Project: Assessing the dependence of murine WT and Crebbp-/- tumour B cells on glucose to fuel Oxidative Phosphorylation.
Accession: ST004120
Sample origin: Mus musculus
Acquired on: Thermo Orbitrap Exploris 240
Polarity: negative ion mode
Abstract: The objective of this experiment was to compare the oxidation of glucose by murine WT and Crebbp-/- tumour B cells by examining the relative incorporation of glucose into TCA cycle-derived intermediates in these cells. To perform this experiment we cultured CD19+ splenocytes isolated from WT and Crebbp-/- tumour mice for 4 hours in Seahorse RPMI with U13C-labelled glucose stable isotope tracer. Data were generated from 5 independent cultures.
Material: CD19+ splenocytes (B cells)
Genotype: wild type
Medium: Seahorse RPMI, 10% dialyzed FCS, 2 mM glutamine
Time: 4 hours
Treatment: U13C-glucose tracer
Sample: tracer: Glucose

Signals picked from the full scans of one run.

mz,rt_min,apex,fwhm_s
157.123,1.41,1.5e6,17
413.197,1.41,1.5e6,13
80.965,1.41,9.6e5,11
715.609,1.41,9.2e5,12
659.547,1.41,9.0e5,11
279.124,1.41,8.8e5,12
228.205,1.41,7.8e5,15
205.160,1.46,7.4e5,17
165.041,1.47,1.9e6,9
584.357,1.49,8.1e6,11
166.054,1.50,4.5e6,10
163.062,1.50,2.0e6,29
582.341,1.50,7.5e5,8
556.326,1.52,1.2e7,8
409.236,1.52,9.0e5,9
171.103,1.53,1.0e6,5
237.124,1.56,3.2e6,6
183.082,1.58,1.2e8,6
182.076,1.58,4.7e6,5
367.172,1.58,1.4e6,4
541.391,1.58,1.1e6,4
310.130,1.59,1.1e6,6
394.170,1.59,8.3e5,8
166.054,1.61,8.7e6,6
169.098,1.61,2.5e6,6
80.965,1.63,1.4e6,7
170.997,1.63,8.8e5,34
218.103,1.64,8.3e5,6
169.098,1.66,2.6e6,5
81.046,1.66,1.2e6,5
166.054,1.69,9.1e6,5
80.965,1.69,1.4e6,4
94.981,1.69,1.2e6,10
377.142,1.72,8.4e5,42
80.965,1.73,1.3e6,9
75.009,1.78,1.4e6,3
94.981,1.78,1.2e6,9
75.009,1.84,2.2e7,4
75.009,1.86,2.7e7,4
75.009,1.89,3.5e7,4
183.082,1.90,1.9e7,4
75.009,1.92,3.9e7,5
91.022,1.92,1.5e6,6
75.009,1.95,4.5e7,4
91.022,1.98,1.5e6,15
75.009,1.99,4.9e7,3
94.981,2.04,1.2e6,8
75.009,2.05,5.3e7,8
157.123,2.10,7.7e5,12
75.009,2.12,5.5e7,12
81.046,2.12,2.2e6,19
94.981,2.13,1.2e6,7
186.104,2.13,9.5e5,6
149.109,2.15,7.8e5,6
81.046,2.18,2.7e6,4
186.104,2.24,1.2e6,6
157.123,2.24,1.1e6,8
98.949,2.26,7.8e5,12
163.062,2.29,1.7e6,19
75.009,2.30,4.1e7,9
135.093,2.33,4.1e6,17
157.123,2.33,2.0e6,6
81.046,2.35,5.2e6,9
135.093,2.40,4.6e6,4
163.062,2.41,1.8e6,5
176.010,2.41,1.3e6,8
157.123,2.43,2.3e6,12
81.046,2.44,6.3e6,12
135.093,2.44,4.9e6,8
186.104,2.44,2.0e6,12
149.108,2.44,1.7e6,23
94.981,2.46,1.4e6,21
75.009,2.50,7.0e6,6
163.062,2.50,1.6e6,7
166.054,2.54,9.8e6,12
186.104,2.54,2.4e6,6
200.119,2.54,1.6e6,19
171.012,2.55,1.0e6,5
186.104,2.58,2.7e6,4
200.119,2.58,1.7e6,5
584.357,2.60,1.0e7,4
237.124,2.60,6.3e6,6
81.046,2.60,4.1e6,6
75.009,2.60,1.7e6,6
94.981,2.60,1.4e6,10
110.025,2.60,9.4e5,4
238.108,2.60,8.5e5,19
480.310,2.60,8.1e5,4
129.019,2.60,7.9e5,15
570.341,2.60,7.6e5,5
183.082,2.61,4.0e8,3
182.076,2.61,1.5e7,3
556.326,2.61,1.0e7,4
419.011,2.61,6.4e6,3
202.079,2.61,5.7e6,4
135.093,2.61,4.2e6,9
101.061,2.61,3.4e6,3
157.123,2.61,2.4e6,8
85.029,2.61,1.4e6,4
157.087,2.61,1.4e6,4
149.108,2.61,1.3e6,27
157.051,2.61,1.1e6,4
226.109,2.61,9.8e5,3
209.046,2.61,9.6e5,3
409.236,2.61,7.4e5,4
115.004,2.61,7.3e5,35
199.098,2.61,7.2e5,4
143.071,2.61,7.2e5,4
85.030,2.63,2.0e6,4
394.170,2.63,2.0e6,6
163.062,2.63,1.6e6,236
389.154,2.63,1.1e6,3
80.965,2.63,8.8e5,30
166.054,2.75,7.2e6,5
94.981,2.83,1.5e6,8
178.051,2.85,1.3e6,5
106.041,2.89,7.3e5,4
166.054,2.92,7.2e6,13
81.046,2.94,2.0e6,9
178.051,2.94,2.0e6,8
218.103,2.96,7.3e5,11
94.981,2.97,1.6e6,9
135.093,3.06,1.7e6,21
81.046,3.11,2.1e6,8
94.981,3.14,1.7e6,11
166.018,3.16,7.5e6,12
166.054,3.36,7.1e6,18
81.046,3.39,2.0e6,4
81.046,3.42,2.1e6,9
170.997,3.42,7.2e5,8
94.981,3.46,2.0e6,4
81.046,3.46,1.9e6,5
94.981,3.49,2.1e6,22
135.093,3.49,1.6e6,4
80.965,3.52,8.5e5,16
94.981,3.61,2.1e6,7
273.076,3.77,1.4e6,12
81.046,3.81,2.1e6,16
135.093,3.81,1.7e6,5
166.054,3.94,6.7e6,8
94.981,3.95,2.4e6,13
81.046,3.95,2.1e6,9
166.054,3.99,6.5e6,5
80.965,3.99,8.2e5,12
170.997,4.00,7.6e5,6
237.091,4.02,7.8e6,16
448.179,4.03,9.5e5,17
94.981,4.05,2.4e6,6
411.057,4.05,1.2e6,16
135.093,4.08,1.8e6,38
81.046,4.09,2.1e6,11
166.054,4.14,6.7e6,9
81.046,4.16,2.1e6,8
94.981,4.17,2.6e6,9
128.035,4.20,1.1e6,21
94.981,4.22,2.6e6,4
166.054,4.25,7.0e6,7
94.981,4.30,2.6e6,4
170.997,4.30,8.2e5,36
81.046,4.31,2.1e6,10
94.981,4.36,2.6e6,8
94.981,4.39,2.7e6,3
80.965,4.39,8.2e5,23
166.054,4.44,7.1e6,6
81.046,4.45,1.9e6,4
81.046,4.51,2.0e6,10
169.098,4.56,7.9e5,49
80.965,4.59,8.2e5,14
94.981,4.72,2.7e6,20
81.046,4.72,2.0e6,12
166.054,4.80,7.1e6,9
81.046,4.83,2.1e6,8
94.981,4.84,2.8e6,7
170.997,4.86,8.7e5,18
166.054,4.87,7.2e6,8
135.093,4.87,1.5e6,12
169.098,4.87,7.6e5,11
81.046,4.98,1.9e6,7
94.981,5.01,2.8e6,7
166.054,5.06,7.5e6,14
80.965,5.06,8.4e5,28
81.046,5.09,1.8e6,12
169.098,5.09,8.3e5,9
172.958,5.11,8.0e5,58
170.997,5.16,8.7e5,7
80.965,5.16,8.2e5,7
94.981,5.22,2.9e6,11
172.958,5.23,9.0e5,8
94.981,5.25,2.9e6,5
166.054,5.26,7.3e6,4
94.981,5.33,2.9e6,10
166.054,5.34,7.4e6,9
169.098,5.34,9.1e5,33
80.965,5.34,8.6e5,13
81.046,5.39,1.7e6,7
170.997,5.39,9.0e5,13
81.046,5.48,1.6e6,4
94.981,5.55,2.8e6,4
170.997,5.56,9.2e5,7
172.958,5.62,1.1e6,10
